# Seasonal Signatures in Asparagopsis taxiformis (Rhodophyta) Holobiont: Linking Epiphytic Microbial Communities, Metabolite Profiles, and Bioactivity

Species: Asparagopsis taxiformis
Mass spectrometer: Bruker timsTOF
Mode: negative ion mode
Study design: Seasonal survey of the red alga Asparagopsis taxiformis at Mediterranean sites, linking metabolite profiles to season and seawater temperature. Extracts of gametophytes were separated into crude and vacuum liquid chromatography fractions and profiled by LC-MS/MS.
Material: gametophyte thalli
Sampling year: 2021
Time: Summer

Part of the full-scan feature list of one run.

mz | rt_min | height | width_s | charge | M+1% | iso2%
732.5585 | 7.36 | 1.1e4 | 14 | - | - | -
638.6255 | 7.36 | 1.0e4 | 13 | - | - | -
662.6700 | 7.36 | 9.3e3 | 14 | - | - | -
668.6634 | 7.36 | 7.8e3 | 13 | - | - | -
574.7177 | 7.39 | 1.6e4 | 9 | 1 | 16 | -
576.7155 | 7.41 | 2.3e4 | 9 | 1 | 15 | 69
339.2005 | 7.41 | 1.2e4 | 11 | 1 | 23 | -
453.9384 | 7.45 | 1.1e4 | 6 | - | - | -
544.7291 | 7.45 | 8.1e3 | 8 | - | - | -
225.1860 | 7.48 | 1.1e4 | 8 | - | - | -
447.1404 | 7.52 | 2.6e4 | 6 | 1 | 19 | -
210.8875 | 7.52 | 9.2e3 | 7 | - | - | -
491.1042 | 7.52 | 8.0e3 | 7 | 1 | 23 | -
469.1222 | 7.54 | 3.3e4 | 7 | 1 | 23 | -
214.8351 | 7.54 | 2.0e4 | 71 | - | - | -
213.1863 | 7.58 | 2.1e4 | 6 | 1 | 12 | -
218.8311 | 7.58 | 1.8e4 | 71 | - | - | -
216.8331 | 7.62 | 3.6e4 | 71 | - | - | -
716.9439 | 7.62 | 7.8e3 | 9 | 1 | 25 | -
473.2826 | 7.66 | 1.3e4 | 7 | 1 | 31 | -
301.0349 | 7.69 | 3.7e4 | 6 | 1 | 14 | 98
345.2472 | 7.69 | 2.1e4 | 9 | 1 | 25 | -
558.6044 | 7.69 | 1.1e4 | 7 | - | - | -
458.6730 | 7.69 | 8.5e3 | 10 | - | - | -
560.6022 | 7.71 | 1.1e4 | 7 | - | - | -
510.7410 | 7.75 | 8.3e3 | 8 | - | - | -
418.9686 | 7.77 | 2.3e4 | 7 | 1 | 16 | 46
251.2019 | 7.77 | 8.6e3 | 8 | - | - | -
416.9706 | 7.79 | 1.2e4 | 7 | 1 | 19 | -
299.2019 | 7.82 | 9.8e4 | 6 | 1 | 24 | 3
233.1549 | 7.88 | 4.1e4 | 6 | 1 | 15 | -
339.2179 | 7.92 | 1.2e4 | 7 | - | - | -
738.5652 | 7.95 | 3.8e4 | 13 | 1 | 14 | 67
736.5671 | 7.95 | 2.8e4 | 13 | 1 | 16 | -
239.2019 | 7.95 | 1.6e4 | 7 | 1 | 21 | -
734.5692 | 7.95 | 1.1e4 | 13 | 1 | 16 | -
594.5635 | 7.97 | 1.2e4 | 9 | - | - | -
512.7561 | 7.97 | 1.1e4 | 7 | - | - | -
742.5612 | 7.97 | 1.0e4 | 12 | - | - | -
592.5656 | 7.97 | 9.8e3 | 10 | - | - | -
524.8376 | 7.97 | 8.3e3 | 5 | - | - | -
510.7572 | 7.97 | 8.0e3 | 7 | - | - | -
596.5608 | 7.97 | 7.7e3 | 9 | - | - | -
716.4408 | 8.00 | 1.2e4 | 8 | - | - | -
722.4347 | 8.00 | 1.1e4 | 8 | - | - | -
682.7966 | 8.00 | 9.7e3 | 9 | - | - | -
674.4897 | 8.00 | 8.3e3 | 8 | - | - | -
638.6317 | 8.00 | 7.8e3 | 7 | - | - | -
640.6290 | 8.00 | 7.8e3 | 7 | - | - | -
684.7951 | 8.00 | 7.5e3 | 7 | - | - | -
638.5129 | 8.04 | 1.7e5 | 7 | 1 | 10 | 71
636.5151 | 8.04 | 1.2e5 | 8 | 1 | 11 | -
634.5171 | 8.04 | 5.3e4 | 7 | 1 | 9 | -
642.5092 | 8.04 | 4.7e4 | 8 | 1 | 9 | 16
720.4372 | 8.04 | 1.8e4 | 8 | - | - | -
718.4387 | 8.04 | 1.8e4 | 8 | - | - | -
576.5975 | 8.04 | 1.7e4 | 8 | - | - | -
574.5996 | 8.04 | 1.7e4 | 8 | - | - | -
301.2175 | 8.04 | 1.0e4 | 7 | - | - | -
684.5016 | 8.04 | 9.3e3 | 7 | - | - | -
686.4992 | 8.04 | 8.9e3 | 7 | - | - | -
572.6016 | 8.04 | 8.7e3 | 8 | - | - | -
560.6024 | 8.04 | 8.7e3 | 8 | - | - | -
558.6036 | 8.04 | 8.4e3 | 8 | - | - | -
632.5190 | 8.04 | 8.1e3 | 8 | - | - | -
276.7995 | 8.04 | 7.4e3 | 9 | - | - | -
556.7280 | 8.04 | 7.3e3 | 7 | - | - | -
578.5956 | 8.04 | 7.3e3 | 10 | - | - | -
227.2017 | 8.07 | 1.6e6 | 7 | 1 | 15 | 1
255.2332 | 8.07 | 5.3e4 | 8 | 1 | 16 | -
250.1450 | 8.14 | 1.2e4 | 4 | - | - | -
277.2173 | 8.14 | 8.1e3 | 8 | - | - | -
676.6232 | 8.23 | 8.2e3 | 8 | - | - | -
678.6201 | 8.23 | 7.8e3 | 8 | - | - | -
722.5699 | 8.26 | 1.1e5 | 6 | 1 | 15 | 69
720.5720 | 8.26 | 7.8e4 | 8 | 1 | 16 | -
658.6567 | 8.26 | 4.3e4 | 8 | 1 | 16 | 103
718.5737 | 8.26 | 3.3e4 | 6 | 1 | 17 | -
726.5663 | 8.26 | 3.0e4 | 6 | 1 | 13 | 18
656.6585 | 8.26 | 2.3e4 | 9 | 1 | 17 | -
662.6526 | 8.26 | 2.1e4 | 9 | 1 | 16 | 20
205.1598 | 8.29 | 1.7e5 | 7 | 1 | 16 | -
160.8430 | 8.29 | 6.0e4 | 9 | - | - | -
238.7538 | 8.29 | 4.0e4 | 8 | - | - | -
240.7517 | 8.29 | 3.9e4 | 8 | - | - | -
158.8451 | 8.29 | 3.2e4 | 9 | - | - | -
162.8409 | 8.29 | 2.9e4 | 9 | - | - | -
236.7557 | 8.29 | 1.4e4 | 9 | - | - | -
242.7495 | 8.29 | 1.2e4 | 8 | - | - | -
286.7400 | 8.29 | 8.1e3 | 8 | - | - | -
652.5286 | 8.32 | 2.3e4 | 8 | - | - | -
650.5303 | 8.32 | 2.0e4 | 8 | - | - | -
654.5266 | 8.32 | 1.9e4 | 8 | - | - | -
253.2173 | 8.39 | 3.0e5 | 12 | 1 | 17 | -
379.2750 | 8.44 | 7.7e4 | 6 | 1 | 29 | -
229.1597 | 8.44 | 1.9e4 | 7 | - | - | -
425.2806 | 8.44 | 1.4e4 | 6 | 1 | 29 | -
176.1442 | 8.44 | 1.0e4 | 6 | - | - | -
303.2330 | 8.49 | 3.0e4 | 7 | 1 | 21 | -
281.2483 | 8.49 | 9.6e3 | 16 | 1 | 24 | -
241.2173 | 8.55 | 4.3e5 | 7 | 1 | 16 | 2
800.4799 | 8.55 | 3.6e4 | 7 | 1 | 16 | 99
798.4824 | 8.55 | 2.3e4 | 7 | 1 | 16 | -
804.4766 | 8.55 | 2.2e4 | 7 | 1 | 15 | 29
638.6319 | 8.55 | 9.5e3 | 7 | - | - | -
640.6294 | 8.55 | 8.3e3 | 7 | - | - | -
796.4846 | 8.55 | 7.7e3 | 7 | - | - | -
636.6347 | 8.55 | 7.3e3 | 7 | - | - | -
301.2174 | 8.58 | 5.0e4 | 14 | 1 | 21 | -
279.2330 | 8.60 | 9.5e4 | 7 | 1 | 20 | -
353.3061 | 8.60 | 2.0e4 | 7 | 1 | 25 | -
638.8246 | 8.63 | 1.5e4 | 9 | 1 | 18 | 56
636.8263 | 8.63 | 8.7e3 | 9 | 1 | 22 | -
508.7251 | 8.63 | 7.9e3 | 7 | - | - | -
542.0058 | 8.69 | 9.3e3 | 5 | - | - | -
332.8959 | 8.74 | 1.7e4 | 6 | - | - | -
412.8217 | 8.74 | 1.5e4 | 6 | - | - | -
414.8198 | 8.74 | 1.5e4 | 7 | - | - | -
334.8938 | 8.74 | 1.0e4 | 6 | - | - | -
286.7396 | 8.74 | 9.0e3 | 9 | - | - | -
330.8978 | 8.74 | 8.6e3 | 6 | - | - | -
412.3427 | 8.76 | 1.0e4 | 6 | - | - | -
306.1994 | 8.76 | 9.7e3 | 30 | - | - | -
352.3220 | 8.79 | 1.7e4 | 10 | 1 | 22 | -
481.3318 | 8.84 | 1.6e4 | 5 | 1 | 34 | -
351.2903 | 8.84 | 9.8e3 | 7 | 1 | 30 | -
267.2330 | 8.86 | 5.0e4 | 11 | 1 | 21 | -
554.8029 | 8.86 | 4.4e4 | 6 | 1 | 14 | 60
552.8049 | 8.86 | 2.8e4 | 7 | - | - | -
550.8071 | 8.86 | 7.4e3 | 5 | - | - | -
305.2484 | 8.91 | 1.4e4 | 7 | 1 | 25 | -
403.3572 | 8.91 | 8.9e3 | 5 | - | - | -
457.3319 | 8.91 | 8.3e3 | 5 | 1 | 33 | -
255.2333 | 9.02 | 1.3e7 | 7 | 1 | 17 | 2
585.5284 | 9.02 | 6.6e4 | 8 | 1 | 42 | 11
533.4550 | 9.02 | 3.9e4 | 7 | 1 | 37 | -
255.7125 | 9.02 | 2.4e4 | 7 | - | - | -
255.4698 | 9.02 | 2.1e4 | 5 | - | - | -
355.1583 | 9.02 | 1.7e4 | 7 | - | - | -
295.2259 | 9.02 | 1.6e4 | 8 | - | - | -
255.7017 | 9.02 | 1.5e4 | 5 | - | - | -
663.5050 | 9.02 | 1.5e4 | 8 | 1 | 52 | -
323.2208 | 9.02 | 1.2e4 | 11 | - | - | -
255.5109 | 9.02 | 1.2e4 | 5 | - | - | -
255.5505 | 9.02 | 1.1e4 | 5 | - | - | -
255.4396 | 9.02 | 1.1e4 | 5 | 3 | 69 | -
337.2363 | 9.02 | 1.1e4 | 8 | 1 | 22 | -
255.6738 | 9.02 | 9.7e3 | 5 | - | - | -
313.1921 | 9.02 | 8.7e3 | 8 | - | - | -
561.4380 | 9.02 | 8.3e3 | 8 | 1 | 42 | -
395.3893 | 9.10 | 1.9e4 | 64 | 1 | 31 | -
303.2331 | 9.15 | 5.2e4 | 8 | 1 | 23 | -
459.2748 | 9.18 | 1.6e4 | 5 | - | - | -
281.2487 | 9.21 | 1.5e6 | 8 | 1 | 20 | 2
611.5436 | 9.21 | 1.6e4 | 8 | 1 | 42 | -
284.2597 | 9.24 | 1.3e4 | 21 | 1 | 19 | -
690.2833 | 9.26 | 2.8e4 | 26 | 1 | 32 | 6
695.3118 | 9.26 | 1.9e4 | 5 | - | - | -
681.2964 | 9.26 | 1.5e4 | 5 | - | - | -
461.3632 | 9.26 | 1.1e4 | 7 | 1 | 32 | -
591.2008 | 9.29 | 3.2e4 | 37 | 1 | 30 | 72
555.2244 | 9.29 | 2.1e4 | 37 | 1 | 32 | 53
615.2455 | 9.29 | 1.4e4 | 36 | 1 | 32 | 52
295.2646 | 9.29 | 1.3e4 | 10 | - | - | -
599.2316 | 9.29 | 1.0e4 | 39 | 1 | 35 | -
601.2299 | 9.32 | 2.0e4 | 39 | 1 | 30 | 50
589.2032 | 9.32 | 1.4e4 | 39 | 1 | 27 | -
613.2474 | 9.32 | 7.8e3 | 39 | 1 | 31 | -
553.2264 | 9.35 | 1.1e4 | 39 | 1 | 33 | -
307.2647 | 9.41 | 4.2e4 | 8 | 1 | 18 | -
467.2865 | 9.41 | 2.3e4 | 55 | 1 | 32 | -
676.2719 | 9.41 | 1.3e4 | 32 | 1 | 30 | 24
453.2709 | 9.43 | 3.5e4 | 34 | 1 | 33 | 13
516.2883 | 9.43 | 8.7e3 | 19 | 1 | 30 | -
686.3087 | 9.46 | 1.5e5 | 21 | 1 | 32 | 5
407.2654 | 9.46 | 9.4e4 | 61 | 1 | 29 | 12
700.3243 | 9.46 | 5.8e4 | 19 | 1 | 32 | 6
443.2420 | 9.46 | 4.5e4 | 39 | 1 | 30 | 46
138.9402 | 9.46 | 2.6e4 | 17 | - | - | -
140.9381 | 9.46 | 2.4e4 | 17 | - | - | -
680.3179 | 9.46 | 8.9e3 | 19 | 1 | 39 | 26
666.3030 | 9.46 | 7.9e3 | 19 | 1 | 32 | -
269.2488 | 9.49 | 6.5e5 | 7 | 1 | 18 | 2
599.5439 | 9.49 | 1.2e4 | 9 | 1 | 46 | -
479.3743 | 9.52 | 1.4e5 | 7 | 1 | 32 | -
465.3587 | 9.52 | 5.2e4 | 7 | 1 | 30 | -
305.2491 | 9.55 | 1.2e4 | 8 | 1 | 23 | -
242.1764 | 9.58 | 2.6e4 | 10 | 1 | 14 | -
658.2771 | 9.62 | 1.8e4 | 12 | 1 | 29 | -
295.1554 | 9.62 | 1.3e4 | 9 | 1 | 16 | -
219.1392 | 9.64 | 7.5e4 | 9 | 1 | 16 | -
529.4625 | 9.64 | 2.1e4 | 60 | 1 | 35 | 8
281.1395 | 9.64 | 1.8e4 | 9 | 1 | 20 | -
672.2928 | 9.64 | 8.0e3 | 12 | 1 | 31 | -
157.1234 | 9.67 | 1.3e4 | 12 | - | - | -
295.2643 | 9.75 | 1.9e5 | 12 | 1 | 20 | 3
459.3268 | 9.82 | 9.6e3 | 14 | 1 | 37 | -
160.8432 | 9.88 | 1.8e4 | 7 | - | - | -
162.8408 | 9.88 | 8.2e3 | 7 | - | - | -
158.8451 | 9.88 | 8.1e3 | 7 | - | - | -
172.9105 | 9.91 | 2.6e4 | 30 | - | - | -
479.3742 | 9.91 | 1.1e4 | 9 | 1 | 35 | -
658.2771 | 9.94 | 4.5e4 | 11 | 1 | 29 | 5
672.2926 | 9.94 | 1.5e4 | 11 | 1 | 28 | -
283.2643 | 9.97 | 3.9e6 | 9 | 1 | 18 | 2
297.2800 | 9.97 | 1.4e4 | 7 | - | - | -
637.1892 | 9.97 | 1.1e4 | 23 | 1 | 25 | -
613.5596 | 10.00 | 6.1e4 | 9 | 1 | 41 | 12
639.1868 | 10.00 | 1.3e4 | 23 | 1 | 29 | 31
924.5735 | 10.00 | 9.1e3 | 7 | 1 | 51 | -
686.3082 | 10.03 | 4.1e5 | 15 | 1 | 30 | 5
700.3240 | 10.03 | 1.1e5 | 15 | 1 | 31 | 6
312.2910 | 10.03 | 2.1e4 | 18 | 1 | 24 | -
516.2878 | 10.03 | 2.0e4 | 15 | 1 | 34 | -
676.2782 | 10.03 | 1.7e4 | 16 | 1 | 31 | 35
640.3030 | 10.03 | 1.6e4 | 15 | 1 | 29 | -
391.0210 | 10.03 | 9.4e3 | 15 | - | - | -
476.2759 | 10.03 | 8.2e3 | 16 | 1 | 33 | -
496.2817 | 10.03 | 8.1e3 | 13 | 1 | 29 | -
309.2804 | 10.09 | 9.3e4 | 9 | 1 | 22 | 2
529.2855 | 10.15 | 1.1e4 | 9 | 1 | 32 | -
537.3157 | 10.15 | 1.1e4 | 9 | 1 | 33 | 106
527.2870 | 10.15 | 8.9e3 | 9 | - | - | -
607.2621 | 10.24 | 1.1e4 | 9 | 1 | 33 | -
605.2647 | 10.24 | 8.2e3 | 9 | - | - | -
617.2921 | 10.24 | 7.3e3 | 9 | - | - | -
451.2928 | 10.27 | 1.1e4 | 110 | - | - | -
381.3738 | 10.31 | 1.8e4 | 24 | 1 | 25 | -
311.2958 | 10.34 | 2.8e5 | 8 | 1 | 22 | -
389.3092 | 10.34 | 1.2e5 | 85 | 1 | 28 | 6
529.2852 | 10.37 | 1.1e4 | 11 | - | - | -
537.3160 | 10.37 | 1.0e4 | 11 | - | - | -
527.2871 | 10.37 | 9.0e3 | 11 | 1 | 27 | -
459.3270 | 10.40 | 1.1e4 | 13 | 1 | 35 | -
539.3154 | 10.40 | 1.1e4 | 11 | 1 | 35 | -
375.2937 | 10.43 | 9.4e4 | 72 | 1 | 27 | 6
124.9245 | 10.43 | 6.1e4 | 15 | - | - | -
126.9223 | 10.43 | 5.7e4 | 15 | - | - | -
549.1539 | 10.43 | 5.0e4 | 11 | 1 | 23 | 69
559.1831 | 10.43 | 4.8e4 | 9 | 1 | 28 | 53
513.1775 | 10.43 | 3.7e4 | 11 | 1 | 26 | 49
557.1849 | 10.43 | 2.6e4 | 9 | 1 | 25 | -
547.1561 | 10.43 | 2.3e4 | 11 | 1 | 24 | -
511.1795 | 10.43 | 1.8e4 | 11 | 1 | 26 | -
963.6251 | 10.43 | 1.8e4 | 17 | 1 | 57 | 19
573.1994 | 10.43 | 1.6e4 | 8 | 1 | 28 | 50
977.6413 | 10.43 | 1.2e4 | 17 | 1 | 60 | 18
953.5965 | 10.43 | 7.8e3 | 17 | 1 | 54 | 43
533.3036 | 10.46 | 1.1e4 | 13 | 1 | 37 | -
531.3052 | 10.46 | 9.4e3 | 11 | 1 | 39 | -
521.3917 | 10.49 | 3.3e4 | 97 | - | - | -
130.9442 | 10.49 | 7.6e3 | 52 | - | - | -
297.2803 | 10.53 | 1.4e5 | 8 | 1 | 20 | -
323.2957 | 10.53 | 9.2e3 | 17 | 1 | 23 | -
686.3084 | 10.56 | 1.5e5 | 15 | 1 | 29 | 6
329.2884 | 10.56 | 9.1e4 | 50 | 1 | 24 | 6
700.3242 | 10.56 | 4.5e4 | 13 | 1 | 30 | 7
676.2775 | 10.56 | 1.1e4 | 15 | 1 | 33 | 34
668.3181 | 10.62 | 1.3e4 | 11 | 1 | 34 | -
463.3431 | 10.62 | 9.6e3 | 8 | - | - | -
417.3392 | 10.62 | 8.8e3 | 13 | 1 | 32 | -
477.3585 | 10.62 | 7.4e3 | 8 | - | - | -
367.3581 | 10.65 | 6.5e4 | 13 | 1 | 28 | 4
411.2903 | 10.65 | 3.5e4 | 13 | 1 | 30 | 5
607.1958 | 10.65 | 1.3e4 | 13 | 1 | 31 | 67
571.2186 | 10.65 | 1.1e4 | 13 | - | - | -
365.2850 | 10.68 | 1.4e5 | 13 | 1 | 28 | 4
112.9857 | 10.68 | 2.6e4 | 107 | - | - | -
425.3063 | 10.68 | 8.0e3 | 11 | 1 | 29 | -
519.3907 | 10.71 | 2.5e5 | 96 | 1 | 38 | -
695.4273 | 10.71 | 1.7e4 | 9 | 1 | 44 | 14
522.3923 | 10.71 | 9.1e3 | 77 | - | - | -
409.3108 | 10.71 | 7.8e3 | 9 | - | - | -
326.2700 | 10.75 | 1.1e4 | 9 | - | - | -
823.5570 | 10.78 | 1.2e5 | 15 | 1 | 48 | 14
837.5725 | 10.78 | 6.9e4 | 15 | 1 | 46 | 15
813.5280 | 10.78 | 3.5e4 | 15 | 1 | 50 | 42
162.9825 | 10.78 | 1.0e4 | 8 | - | - | -
655.3065 | 10.78 | 8.1e3 | 8 | - | - | -
449.2944 | 10.81 | 4.6e4 | 100 | 1 | 38 | -
305.1977 | 10.81 | 4.0e4 | 77 | - | - | -
563.1692 | 10.81 | 9.9e3 | 11 | 1 | 28 | 75
777.5512 | 10.81 | 9.1e3 | 17 | 1 | 54 | 24
761.5424 | 10.81 | 8.6e3 | 15 | 1 | 51 | -
747.5267 | 10.84 | 1.6e4 | 15 | 1 | 44 | 15
336.3275 | 10.87 | 1.1e5 | 7 | 1 | 22 | -
396.3482 | 10.87 | 1.0e4 | 7 | - | - | -
704.2990 | 10.90 | 1.3e6 | 15 | 1 | 31 | 5
718.3146 | 10.90 | 1.0e6 | 17 | 1 | 30 | 5
312.2911 | 10.90 | 3.5e5 | 15 | 1 | 21 | 3
423.0274 | 10.90 | 4.7e4 | 18 | 1 | 12 | -
641.5731 | 10.90 | 3.7e4 | 34 | 1 | 52 | 20
409.0118 | 10.90 | 2.8e4 | 15 | 1 | 10 | -
785.6694 | 10.90 | 2.6e4 | 55 | 1 | 60 | 28
598.2750 | 10.90 | 2.0e4 | 15 | 1 | 30 | -
593.3743 | 10.90 | 1.3e4 | 55 | 1 | 53 | 25
658.2915 | 10.90 | 1.3e4 | 25 | 1 | 35 | -
831.6749 | 10.90 | 9.1e3 | 66 | - | - | -
578.2689 | 10.90 | 9.1e3 | 13 | 1 | 52 | -
172.9581 | 10.90 | 7.3e3 | 36 | - | - | -
694.2704 | 10.93 | 3.0e5 | 15 | 1 | 28 | 35
687.5783 | 10.93 | 1.8e5 | 64 | 1 | 51 | 21
617.4822 | 10.93 | 1.2e5 | 77 | 1 | 52 | 20
701.5939 | 10.93 | 7.6e4 | 48 | 1 | 53 | 23
239.0779 | 10.93 | 3.7e4 | 73 | 1 | 16 | -
579.3575 | 10.93 | 2.9e4 | 64 | 1 | 46 | 20
654.3026 | 10.93 | 2.8e4 | 7 | - | - | -
551.3627 | 10.93 | 2.1e4 | 51 | 1 | 43 | 21
453.2710 | 10.93 | 2.0e4 | 64 | - | - | -
484.3056 | 10.93 | 1.7e4 | 7 | 1 | 45 | -
717.4371 | 10.93 | 1.7e4 | 11 | 1 | 44 | 21
665.5361 | 10.93 | 1.0e4 | 44 | 1 | 45 | 15
731.4505 | 10.93 | 9.5e3 | 9 | 1 | 51 | -
677.4488 | 10.93 | 8.7e3 | 48 | 1 | 66 | -
473.3852 | 10.96 | 1.7e5 | 66 | 1 | 35 | 11
509.3619 | 10.96 | 1.6e5 | 38 | 1 | 36 | 41
462.3590 | 10.96 | 1.3e5 | 8 | 1 | 28 | -
677.5496 | 10.96 | 1.1e5 | 34 | 1 | 52 | 54
533.4062 | 10.96 | 9.3e4 | 61 | 1 | 42 | 14
533.3520 | 10.96 | 5.2e4 | 46 | 1 | 43 | 18
365.1643 | 10.96 | 1.5e4 | 70 | 1 | 30 | 18
663.4876 | 10.96 | 1.1e4 | 94 | - | - | -
715.6093 | 10.96 | 9.8e3 | 62 | - | - | -
705.5799 | 10.96 | 8.9e3 | 34 | 1 | 50 | 40
821.6459 | 10.96 | 8.9e3 | 34 | 1 | 68 | 58
571.4975 | 10.96 | 8.2e3 | 21 | 1 | 40 | 41
597.3679 | 10.96 | 8.0e3 | 44 | - | - | -
716.6040 | 10.96 | 7.3e3 | 63 | - | - | -
653.4589 | 11.00 | 4.1e4 | 34 | 1 | 54 | 52
587.3394 | 11.00 | 3.5e4 | 40 | 1 | 41 | 52
581.5263 | 11.00 | 1.7e4 | 25 | 1 | 36 | -
611.3296 | 11.00 | 8.3e3 | 57 | 1 | 56 | 29
228.8330 | 11.03 | 1.4e4 | 20 | - | - | -
117.9287 | 11.05 | 2.4e4 | 58 | - | - | -
668.3177 | 11.05 | 1.0e4 | 10 | 1 | 32 | -
116.9285 | 11.08 | 2.0e5 | 56 | - | - | -
648.3114 | 11.08 | 1.3e4 | 10 | 1 | 34 | -
114.9341 | 11.08 | 1.1e4 | 51 | - | - | -
787.5570 | 11.11 | 3.7e4 | 13 | 1 | 45 | 14
727.5363 | 11.11 | 7.9e3 | 15 | 1 | 42 | -
311.2958 | 11.13 | 4.2e5 | 7 | - | - | -
773.5414 | 11.13 | 7.1e4 | 13 | 1 | 46 | 14
763.5131 | 11.13 | 2.5e4 | 13 | 1 | 41 | 37
573.2573 | 11.13 | 9.4e3 | 12 | 1 | 39 | 32
609.2338 | 11.13 | 7.4e3 | 13 | 1 | 30 | 66
589.1856 | 11.16 | 1.1e4 | 14 | 1 | 30 | 79
711.4218 | 11.16 | 9.0e3 | 7 | - | - | -
337.3116 | 11.20 | 5.8e4 | 8 | 1 | 24 | -
434.3089 | 11.20 | 1.6e4 | 7 | - | - | -
577.1851 | 11.23 | 1.6e4 | 12 | 1 | 28 | 71
587.2142 | 11.23 | 7.6e3 | 12 | 1 | 32 | -
100.9337 | 11.25 | 1.6e4 | 90 | - | - | -
395.3896 | 11.29 | 2.9e4 | 25 | 1 | 27 | 5
481.3323 | 11.29 | 1.5e4 | 7 | 1 | 31 | -
483.3479 | 11.32 | 9.9e4 | 7 | 1 | 34 | 6
460.3433 | 11.32 | 5.0e4 | 6 | 1 | 34 | -
185.0611 | 11.32 | 2.7e4 | 7 | 1 | 16 | -
519.3247 | 11.32 | 1.8e4 | 7 | 1 | 36 | 33
282.2807 | 11.39 | 1.9e4 | 9 | 1 | 21 | -
686.3085 | 11.41 | 1.4e5 | 12 | 1 | 29 | 6
700.3241 | 11.41 | 4.1e4 | 10 | 1 | 32 | 7
676.2791 | 11.43 | 1.1e4 | 13 | 1 | 32 | 36
491.3743 | 11.47 | 1.2e4 | 8 | 1 | 30 | -
505.3901 | 11.47 | 9.4e3 | 7 | 1 | 38 | -
445.3685 | 11.49 | 9.1e3 | 7 | 1 | 35 | -
461.3636 | 11.53 | 7.4e3 | 8 | - | - | -
236.9163 | 11.61 | 2.9e4 | 18 | - | - | -
238.9122 | 11.65 | 1.6e4 | 17 | - | - | -
118.9248 | 11.67 | 1.4e4 | 13 | - | - | -
122.9695 | 11.70 | 1.6e4 | 10 | - | - | -
200.8932 | 11.70 | 8.4e3 | 13 | - | - | -
178.9452 | 11.70 | 7.8e3 | 13 | - | - | -
134.8947 | 11.72 | 4.3e4 | 35 | - | - | -
136.8919 | 11.72 | 1.5e4 | 38 | - | - | -
276.8749 | 11.74 | 2.2e4 | 14 | - | - | -
194.9061 | 12.12 | 3.7e4 | 53 | - | - | -
188.9395 | 12.13 | 2.9e4 | 38 | - | - | -
334.8967 | 12.17 | 2.5e4 | 29 | - | - | -
312.9146 | 12.17 | 1.1e4 | 29 | - | - | -
506.8326 | 12.17 | 8.6e3 | 23 | - | - | -
228.9321 | 12.19 | 2.0e4 | 35 | - | - | -
206.9502 | 12.19 | 1.2e4 | 37 | - | - | -
400.8685 | 12.20 | 2.7e4 | 24 | - | - | -
440.8607 | 12.20 | 1.2e4 | 24 | - | - | -
294.9042 | 12.22 | 1.9e4 | 29 | - | - | -
100.9859 | 12.22 | 9.9e3 | 33 | - | - | -
144.9757 | 12.24 | 1.1e4 | 30 | - | - | -
176.9361 | 12.99 | 1.6e4 | 39 | - | - | -
196.8952 | 13.04 | 9.1e3 | 36 | - | - | -
239.0778 | 13.73 | 3.2e4 | 10 | 1 | 16 | 8
261.0597 | 13.73 | 7.4e3 | 9 | - | - | -
293.1761 | 13.77 | 5.4e4 | 6 | 1 | 21 | -
236.1057 | 13.77 | 1.8e4 | 6 | 1 | 12 | -
221.1548 | 13.77 | 9.8e3 | 7 | - | - | -
122.9677 | 13.79 | 7.8e3 | 46 | - | - | -
400.8682 | 13.83 | 7.6e3 | 31 | - | - | -
228.9321 | 13.84 | 1.2e4 | 39 | - | - | -
334.8966 | 13.84 | 1.1e4 | 33 | - | - | -
188.9395 | 13.86 | 2.3e4 | 43 | - | - | -
294.9041 | 13.86 | 9.5e3 | 34 | - | - | -
206.9501 | 13.86 | 9.0e3 | 40 | - | - | -
235.1215 | 13.95 | 1.1e4 | 6 | - | - | -
221.1548 | 13.95 | 7.8e3 | 6 | - | - | -
365.1645 | 14.35 | 8.6e3 | 30 | - | - | -
473.3855 | 14.39 | 8.4e3 | 31 | 1 | 42 | -
407.2659 | 14.41 | 2.7e4 | 39 | - | - | -
329.2887 | 14.44 | 1.6e4 | 36 | 1 | 27 | -
389.3096 | 14.46 | 9.2e3 | 35 | 1 | 32 | -
305.1979 | 14.48 | 1.8e4 | 35 | 1 | 24 | -
408.2681 | 14.48 | 8.4e3 | 38 | - | - | -
443.2424 | 14.53 | 1.1e4 | 25 | 1 | 27 | 47
325.3118 | 14.60 | 1.9e4 | 16 | 1 | 26 | -
205.1600 | 14.64 | 3.7e4 | 8 | 1 | 15 | -
227.2020 | 14.78 | 4.0e4 | 7 | 1 | 15 | -
